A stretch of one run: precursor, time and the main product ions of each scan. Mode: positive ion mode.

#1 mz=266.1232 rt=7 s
m/z	интенсивность
116.966	23
142.982	99
144.998	26
156.998	388
159.013	59
185.029	156
197.029	221
199.045	734
201.060	28
204.873	24
226.879	174
241.092	999
243.107	252
244.889	116

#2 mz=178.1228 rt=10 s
m/z	интенсивность
58.066	119
59.050	82
60.053	14
83.915	6
85.035	7
88.022	141
91.055	10
98.985	6
118.073	7
119.050	238
120.089	12
132.089	10
135.946	8
150.027	9
150.100	28
154.936	7
160.120	59
162.046	7
178.123	999

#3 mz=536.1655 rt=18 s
m/z	интенсивность
67.053	35
73.048	47
91.058	132
94.884	31
112.896	35
149.045	157
167.056	313
239.095	34
281.051	169
299.062	999
344.976	184
359.028	70
415.037	49
511.520	39

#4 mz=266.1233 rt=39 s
m/z	интенсивность
66.976	61
66.978	97
116.966	28
142.982	115
156.998	351
159.013	80
185.029	175
187.045	24
197.029	195
199.045	804
241.091	999
243.107	259

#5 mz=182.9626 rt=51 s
m/z	интенсивность
68.090	23
86.993	21
98.978	36
105.004	25
108.962	25
113.964	23
116.989	110
126.022	39
126.973	30
134.999	573
141.959	23
144.983	207
153.010	214
154.968	107
155.066	41
158.963	60
162.994	999
172.978	941
173.077	68
176.973	60
182.963	52

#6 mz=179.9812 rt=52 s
m/z	интенсивность
59.050	84
60.053	22
82.014	253
100.025	786
118.035	140
119.086	26
120.004	153
120.089	56
122.069	39
137.069	41
138.072	56
156.965	32
161.971	24
162.064	224
162.100	153
163.048	44
174.976	23
179.981	999

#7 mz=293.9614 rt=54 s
m/z	интенсивность
80.949	79
82.946	35
118.087	36
119.090	22
120.004	999
140.069	266
162.998	50
176.066	103
177.064	62
184.980	191
250.124	37

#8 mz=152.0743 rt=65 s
m/z	интенсивность
58.066	306
59.074	999
86.097	247
87.105	39
111.092	30
129.020	34
152.074	751

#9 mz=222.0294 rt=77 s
m/z	интенсивность
58.066	548
88.097	73
119.050	657
163.039	162
178.123	999

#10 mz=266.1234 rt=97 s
m/z	интенсивность
116.967	24
142.982	126
144.998	26
156.998	375
159.014	58
185.029	141
187.045	26
197.029	195
199.045	731
241.091	999
243.107	213

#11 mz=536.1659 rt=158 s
m/z	интенсивность
69.964	42
73.047	63
91.058	72
97.106	41
112.896	64
144.851	46
149.045	195
167.056	321
239.095	95
265.843	45
273.760	55
281.051	103
299.062	999
320.321	50
344.977	218
359.029	80
490.248	52

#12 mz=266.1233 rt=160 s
m/z	интенсивность
62.948	23
79.870	22
110.081	23
142.982	47
156.998	351
159.013	32
180.794	24
185.029	167
187.045	45
195.018	24
197.029	228
197.780	22
199.045	824
201.060	32
228.195	24
241.092	999
243.107	170

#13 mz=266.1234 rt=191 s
m/z	интенсивность
51.005	23
56.063	25
82.900	22
93.880	24
114.894	35
116.967	32
127.033	43
142.982	98
144.998	23
147.851	23
156.998	331
159.013	97
176.128	22
183.014	35
185.029	135
197.029	247
199.045	798
241.092	999
243.107	165

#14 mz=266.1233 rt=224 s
m/z	интенсивность
80.964	31
110.996	29
142.982	42
156.998	393
185.029	209
197.029	225
199.045	935
206.129	35
241.091	999
243.108	242
259.836	36

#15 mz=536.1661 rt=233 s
m/z	интенсивность
68.984	44
73.048	72
91.058	74
103.922	40
109.970	40
112.896	45
123.946	43
149.045	68
166.799	47
167.056	281
191.034	45
201.866	42
208.014	43
239.095	89
281.050	184
299.062	999
305.376	45
310.811	41
344.976	199
359.029	98
407.881	55
415.035	94

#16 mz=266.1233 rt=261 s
m/z	интенсивность
73.899	24
78.954	22
142.982	51
144.998	27
151.067	24
156.998	412
159.014	37
168.892	32
185.029	121
197.029	217
199.045	773
241.092	999
243.107	214
252.313	26
257.882	24

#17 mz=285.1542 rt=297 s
m/z	интенсивность
56.088	24
57.975	23
59.001	26
63.000	61
116.967	999
125.000	37
156.998	105
159.013	532
160.977	46
185.030	38
197.029	35
197.199	25
199.045	281
201.060	131
210.046	25
214.095	30
222.969	43
241.092	445
243.107	196

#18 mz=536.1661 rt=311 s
m/z	интенсивность
87.918	33
91.058	49
122.125	34
135.083	35
145.849	35
149.045	271
155.190	39
161.015	38
167.055	456
179.011	39
179.063	45
239.095	66
255.006	43
281.050	189
288.246	39
299.062	999
344.976	220
359.028	153
380.318	40
415.036	264

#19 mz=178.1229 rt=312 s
m/z	интенсивность
58.066	114
59.050	77
60.053	9
88.022	125
91.055	11
119.050	230
135.945	6
150.027	9
150.100	21
160.120	66
161.096	5
178.123	999

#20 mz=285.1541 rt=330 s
m/z	интенсивность
63.000	26
116.967	999
142.982	24
156.997	127
159.013	630
185.029	31
197.029	61
199.045	241
201.060	202
241.092	421
243.107	181

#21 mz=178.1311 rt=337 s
m/z	интенсивность
58.066	190
59.050	141
59.074	9
60.053	29
77.993	8
88.022	238
91.055	15
98.985	13
119.050	336
120.089	14
135.945	31
149.096	9
150.027	15
150.100	29
160.121	92
161.096	31
178.131	999

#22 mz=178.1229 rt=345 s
m/z	интенсивность
58.066	105
59.050	79
60.053	25
88.022	123
91.055	7
98.985	10
118.074	7
119.050	202
119.086	7
120.089	7
132.089	9
135.946	8
150.100	25
160.120	59
161.096	6
178.123	999

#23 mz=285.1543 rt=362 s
m/z	интенсивность
63.000	63
98.985	30
116.967	999
142.982	24
156.998	70
159.013	574
185.029	64
197.029	27
199.045	213
201.061	129
241.091	447
243.107	195

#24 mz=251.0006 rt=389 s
m/z	интенсивность
57.034	66
59.050	999
98.985	703
117.091	108

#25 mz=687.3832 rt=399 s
m/z	интенсивность
72.081	44
86.097	38
91.943	34
104.917	40
110.072	603
112.896	62
154.860	36
156.901	37
181.109	322
203.140	46
209.103	999
235.108	50
236.955	50
253.165	49
325.342	39
354.156	699
372.167	641
399.127	46
457.257	77
485.250	218
491.021	42
491.408	49
576.479	42
628.910	45

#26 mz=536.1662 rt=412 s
m/z	интенсивность
72.071	30
73.047	36
90.085	32
91.058	167
112.896	41
113.117	29
143.889	28
149.045	155
167.056	307
237.910	28
239.095	40
281.050	202
299.062	999
340.824	31
341.017	31
344.976	288
359.029	137
365.684	31
415.036	53
527.062	34

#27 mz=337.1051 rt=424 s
m/z	интенсивность
60.051	36
112.896	999
114.893	377
141.832	29
163.090	32
208.883	38
218.169	38
226.893	37
236.878	255
243.300	31
252.873	214
253.880	136
254.888	186
262.893	138
280.904	46
295.927	140

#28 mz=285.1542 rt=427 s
m/z	интенсивность
63.000	86
98.985	21
116.967	999
142.982	22
156.998	101
159.013	665
160.977	23
185.029	23
197.029	20
199.044	250
201.060	131
222.969	29
241.091	416
243.107	224

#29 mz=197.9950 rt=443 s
m/z	интенсивность
50.987	8
58.066	92
59.074	101
120.090	7
140.946	8
146.119	7
153.139	10
180.031	10
197.995	999

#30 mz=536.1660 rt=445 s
m/z	интенсивность
73.048	82
75.894	32
79.980	29
91.058	189
101.955	35
112.896	45
149.045	173
167.056	334
177.050	36
223.064	48
238.222	35
239.094	46
278.122	37
281.051	230
299.062	999
332.707	36
344.976	175
356.659	36
359.028	194
415.037	71
445.361	45
469.979	40

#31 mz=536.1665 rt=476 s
m/z	интенсивность
65.986	24
73.048	101
76.979	23
91.058	134
112.896	48
122.120	20
149.045	187
167.056	300
223.064	36
223.081	25
239.095	87
276.952	28
281.051	171
299.062	999
307.277	27
344.976	264
359.028	158
378.704	27
415.036	158
455.353	27
491.695	24

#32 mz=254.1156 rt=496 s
m/z	интенсивность
66.992	151
66.994	330
98.985	999
107.013	40
209.785	37
219.174	102
226.191	39

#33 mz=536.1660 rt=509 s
m/z	интенсивность
56.923	26
73.047	40
77.925	24
91.058	101
111.927	24
112.896	45
131.125	23
146.150	29
149.045	177
167.056	255
198.042	30
223.063	57
225.043	38
239.096	43
281.051	153
299.062	999
302.172	27
344.976	214
349.037	25
359.029	138
409.978	27
415.036	147
417.011	30

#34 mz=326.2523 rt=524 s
m/z	интенсивность
86.097	91
91.055	31
98.985	999
174.992	116
228.183	31
234.168	33
238.167	37
256.178	73
273.204	38
274.189	114
291.215	48
292.199	34

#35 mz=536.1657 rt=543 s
m/z	интенсивность
57.972	23
73.048	60
78.901	26
91.058	144
95.071	24
112.896	89
124.850	23
149.045	282
167.056	297
202.064	128
221.085	36
223.064	46
223.125	32
227.983	25
239.095	48
249.858	22
281.051	193
299.062	999
341.019	36
344.976	253
359.028	116
415.037	149
418.295	29
492.289	121
532.125	29

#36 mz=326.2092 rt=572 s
m/z	интенсивность
72.082	451
86.097	31
91.055	21
98.985	41
238.217	999
255.243	128
309.290	526

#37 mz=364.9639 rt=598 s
m/z	интенсивность
98.074	436
112.896	999
169.055	486
201.048	787
277.235	969
292.225	543
313.924	530

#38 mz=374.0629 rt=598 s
m/z	интенсивность
66.985	85
91.058	39
98.985	999
174.992	329
176.989	215
251.000	42
252.997	76

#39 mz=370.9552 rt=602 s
m/z	интенсивность
73.048	592
91.058	836
112.896	55
167.055	23
268.978	59
285.010	999
299.061	59
303.020	45
355.070	115

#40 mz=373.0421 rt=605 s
m/z	интенсивность
67.069	513
67.071	108
73.048	544
91.058	999
92.058	81
93.055	210
98.985	187
112.896	209
169.090	49
174.993	75
232.222	56
285.010	202
286.009	96
287.006	679
357.066	192

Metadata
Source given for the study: Bathymodiolus antarcticus|1684310
MS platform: Q Exactive
Preparation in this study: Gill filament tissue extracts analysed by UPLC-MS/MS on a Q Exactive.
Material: gill filament
Dataset: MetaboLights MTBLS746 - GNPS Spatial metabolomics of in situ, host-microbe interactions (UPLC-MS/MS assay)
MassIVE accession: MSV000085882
